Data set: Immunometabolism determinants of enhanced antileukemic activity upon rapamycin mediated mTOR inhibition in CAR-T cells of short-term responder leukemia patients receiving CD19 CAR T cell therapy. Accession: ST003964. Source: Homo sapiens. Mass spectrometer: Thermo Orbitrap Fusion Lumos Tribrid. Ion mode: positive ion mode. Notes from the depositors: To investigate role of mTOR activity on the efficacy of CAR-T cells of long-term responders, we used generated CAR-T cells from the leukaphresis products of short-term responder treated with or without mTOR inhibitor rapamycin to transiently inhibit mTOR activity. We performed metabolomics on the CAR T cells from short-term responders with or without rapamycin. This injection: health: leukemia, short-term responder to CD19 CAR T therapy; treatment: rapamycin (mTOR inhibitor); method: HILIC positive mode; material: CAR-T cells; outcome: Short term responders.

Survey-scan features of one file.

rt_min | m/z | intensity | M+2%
2.58 | 146.987 | 1.6e5 | -
2.59 | 100.076 | 8.1e5 | -
2.59 | 156.138 | 2.8e5 | -
2.59 | 748.527 | 1.5e5 | -
2.60 | 277.191 | 3.6e5 | -
2.60 | 254.024 | 1.6e5 | -
2.60 | 98.096 | 1.3e5 | -
2.60 | 402.358 | 1.2e5 | -
2.61 | 103.955 | 1.1e6 | -
2.61 | 214.142 | 2.3e5 | -
2.62 | 253.021 | 1.1e6 | -
2.62 | 102.131 | 4.0e5 | -
2.62 | 175.152 | 1.5e5 | -
2.62 | 326.378 | 1.5e5 | -
2.62 | 781.546 | 1.2e5 | -
2.62 | 785.581 | 1.1e5 | -
2.63 | 210.009 | 3.9e5 | -
2.63 | 631.565 | 2.1e5 | -
2.64 | 81.045 | 6.6e5 | -
2.64 | 397.963 | 1.9e5 | -
2.64 | 805.547 | 1.8e5 | -
2.64 | 96.044 | 1.7e5 | -
2.64 | 134.060 | 1.4e5 | -
2.64 | 770.566 | 1.4e5 | -
2.64 | 758.568 | 1.2e5 | -
2.65 | 124.087 | 7.2e5 | -
2.65 | 97.076 | 6.6e5 | -
2.65 | 120.081 | 1.3e5 | -
2.65 | 151.112 | 1.2e5 | -
2.65 | 270.279 | 1.1e5 | -
2.66 | 121.966 | 1.2e6 | -
2.67 | 768.552 | 4.2e5 | -
2.67 | 457.212 | 1.2e5 | -
2.68 | 181.170 | 1.2e5 | -
2.68 | 350.181 | 1.2e5 | -
2.69 | 256.264 | 1.4e5 | -
2.69 | 184.108 | 1.2e5 | -
2.70 | 298.097 | 5.8e5 | -
2.70 | 159.113 | 2.3e5 | -
2.71 | 131.118 | 1.4e5 | -
